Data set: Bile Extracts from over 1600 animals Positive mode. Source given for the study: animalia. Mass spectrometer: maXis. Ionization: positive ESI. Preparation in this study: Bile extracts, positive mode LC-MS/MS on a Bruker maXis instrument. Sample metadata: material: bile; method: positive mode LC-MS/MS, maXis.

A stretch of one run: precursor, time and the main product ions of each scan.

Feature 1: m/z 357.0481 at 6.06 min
267.0036 5
268.9797 15
269.9844 5
285.0062 16
286.0083 4
303.0201 4
304.0264 4
324.9869 22
325.9834 7
341.0153 6
342.9963 100
343.9958 32
344.9921 17
345.9904 4

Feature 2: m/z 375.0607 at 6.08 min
285.0097 5
303.0154 4
324.9859 14
341.0157 15
342.0166 4
342.9498 11
342.9986 77
343.9912 19
344.9708 9
344.9977 9
346.0020 4
359.0251 100
360.0288 24
361.0247 21

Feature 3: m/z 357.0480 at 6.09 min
149.0628 4
268.9821 10
285.0089 8
285.9997 4
286.9903 5
303.0206 7
324.9818 13
325.9894 8
326.9757 7
341.0106 9
342.9956 100
343.9992 29
344.9882 13
345.9859 6

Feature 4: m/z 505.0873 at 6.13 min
109.1050 9
121.1038 11
167.0569 71
168.0574 15
195.0025 12
299.0656 10
337.2728 18
365.3080 16
400.9871 29
401.9808 12
402.9606 33
418.9933 100
419.9919 35
420.9944 13

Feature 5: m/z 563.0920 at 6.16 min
148.0014 6
161.0337 6
163.1401 5
184.0711 8
227.0506 7
259.2373 7
388.3120 8
400.9847 5
418.0010 6
420.9908 6
471.1422 7
476.2297 6
561.3198 6
563.0882 100

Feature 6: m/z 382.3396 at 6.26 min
114.0680 100
119.0910 8
129.0699 9
135.1123 15
145.1093 12
147.1149 15
149.1367 12
161.1351 9
173.1336 9
185.1339 11
199.1468 9
254.1914 11
255.2137 12
380.3189 10

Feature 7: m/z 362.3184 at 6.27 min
95.0922 7
126.0688 9
138.0716 6
139.0735 11
140.0869 9
151.1451 6
152.0838 5
159.1088 4
166.0682 7
184.0785 5
199.1486 4
268.9743 5
292.2989 5
362.3143 100

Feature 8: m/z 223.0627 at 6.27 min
105.0374 25
117.9344 26
137.0602 29
149.0213 86
150.0252 31
171.0413 31
194.9925 26
204.0959 30
207.0410 36
209.0199 100

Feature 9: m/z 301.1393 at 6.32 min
136.9267 18
184.0725 14
190.9631 33
210.9688 13
225.0415 15
267.0009 41
268.9860 21
281.0533 19
282.0557 20
283.0318 61
284.0371 35
285.0124 17
286.0170 13
299.0616 100

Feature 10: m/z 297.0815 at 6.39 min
225.0429 33
226.0434 6
227.0269 5
229.0005 3
247.0078 3
248.9892 3
265.0185 15
266.9991 48
267.9988 10
268.9955 8
281.0507 14
283.0302 100
284.0297 27
285.0273 18

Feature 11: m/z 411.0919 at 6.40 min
167.0551 9
169.0570 7
223.0596 10
224.0633 7
225.0441 39
226.0440 29
227.0410 46
228.0429 17
229.0383 8
299.0554 6
301.0599 23
302.0588 15
303.0580 8
411.0897 100

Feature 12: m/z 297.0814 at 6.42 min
183.1367 6
225.0416 37
226.0353 9
227.0255 6
265.0157 11
266.9506 5
266.9997 54
267.9998 18
268.9959 7
281.0478 17
282.0518 7
283.0284 100
284.0300 26
285.0144 11

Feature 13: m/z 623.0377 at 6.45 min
184.0752 18
289.9366 7
331.9503 12
351.9590 9
393.9726 21
413.9708 15
415.9703 21
455.9838 19
475.9948 32
477.9861 40
540.0070 100
540.9991 11
558.0181 30
623.0361 96

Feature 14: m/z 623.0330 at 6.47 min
184.0769 10
269.9356 8
331.9532 17
351.9635 8
393.9680 24
413.9780 14
415.9753 15
455.9898 25
475.9901 23
477.9883 50
540.0046 100
541.0128 12
558.0176 34
623.0347 100

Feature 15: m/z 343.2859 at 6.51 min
106.0441 9
117.0721 8
125.0019 11
129.0633 12
143.0848 8
148.1012 8
159.1203 15
184.0719 100
185.0746 8
243.1097 7
264.2688 82
265.2297 12
265.2638 9
302.2292 9

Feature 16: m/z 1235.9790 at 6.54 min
425.2974 3
427.3162 100
428.3195 30
429.3228 5
445.3275 18
446.3303 5
831.6459 1

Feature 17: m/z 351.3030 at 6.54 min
95.0867 6
105.0747 6
119.0831 8
125.0016 11
145.1045 6
161.1262 8
177.1660 10
184.0737 100
185.0744 7
189.1631 25
241.1937 6
264.2688 56
265.2655 10
351.3044 31

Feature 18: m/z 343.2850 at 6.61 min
124.9997 6
140.0170 4
173.1292 5
184.0721 100
185.0737 8
186.0744 4
190.9397 3
256.2532 4
264.2111 4
264.2679 65
265.2660 19
285.0050 8
341.1807 3
341.2669 15

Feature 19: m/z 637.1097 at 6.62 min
95.0894 3
120.0826 5
184.0688 11
224.0646 4
301.0637 5
346.9803 4
359.0189 5
360.0267 5
361.0223 9
417.0419 4
457.3152 4
458.3342 4
476.9914 3
637.1122 100

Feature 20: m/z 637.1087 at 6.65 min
109.1039 2
120.0806 4
133.0819 4
165.0918 3
167.0614 3
168.0616 3
169.0575 3
184.0699 20
264.2458 3
361.0309 3
415.0237 2
458.3400 3
619.0911 3
637.1091 100

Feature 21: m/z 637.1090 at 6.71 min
165.0926 3
184.0726 5
225.0355 3
225.0602 2
227.0501 2
287.0046 2
299.0612 2
303.0251 2
357.0540 3
359.0275 2
360.0327 3
361.0247 3
362.0232 2
637.1060 100

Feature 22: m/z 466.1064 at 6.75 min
105.0742 6
145.1000 5
184.0734 5
294.3141 12
326.9680 8
344.9740 100
345.9795 16
346.9750 11
347.9744 6
362.9818 8
415.0312 19
416.0192 7
416.0421 9
417.0331 15

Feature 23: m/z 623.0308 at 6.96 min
287.9471 9
289.9400 9
331.9551 14
351.9510 8
393.9719 24
413.9711 14
415.9658 14
455.9815 20
475.9879 20
477.9906 36
540.0071 100
541.0110 15
558.0187 34
623.0308 82

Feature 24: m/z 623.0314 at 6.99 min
287.9506 9
331.9577 10
351.9630 9
353.9512 9
393.9694 28
413.9701 12
415.9670 16
455.9900 25
475.9865 14
477.9926 44
540.0050 98
541.0141 16
558.0142 32
623.0284 100

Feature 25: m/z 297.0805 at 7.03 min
225.0431 37
226.0441 9
227.0236 9
247.0042 5
265.0214 17
266.0202 5
266.9987 58
267.9987 13
268.9913 7
281.0516 20
282.0482 8
283.0291 100
284.0293 33
285.0247 17

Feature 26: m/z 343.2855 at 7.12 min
111.1195 3
121.0990 3
125.0008 7
172.0281 2
184.0738 100
185.0730 5
252.1397 2
256.2595 3
264.2032 4
264.2669 43
265.2730 17
266.2792 2
324.3090 2

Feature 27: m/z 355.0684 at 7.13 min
124.9992 14
184.0221 3
184.0739 100
185.0729 8
256.2597 3
264.2240 5
264.2690 44
265.2698 27
266.2720 3
268.0103 3
268.9805 4
285.0094 22
286.0097 7
303.0223 6

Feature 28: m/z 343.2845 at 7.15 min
97.0979 4
101.0300 3
107.0442 4
109.0803 4
124.9975 5
184.0744 100
185.0177 3
185.0766 8
186.0764 6
187.0311 4
264.2644 58
265.2612 5
287.2385 5
305.2425 4

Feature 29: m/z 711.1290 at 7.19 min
184.0761 4
223.0659 2
224.0640 2
225.0573 2
299.0605 3
357.0699 2
359.0305 2
360.0295 3
361.0237 2
379.2840 2
415.0351 2
417.0348 2
420.9875 3
711.1271 100

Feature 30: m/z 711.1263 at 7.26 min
184.0725 7
185.0726 2
223.0681 2
225.0423 1
285.0100 1
299.0659 2
344.9642 1
359.0326 2
360.0313 2
361.0219 2
415.0433 2
416.0499 1
417.0253 2
711.1268 100
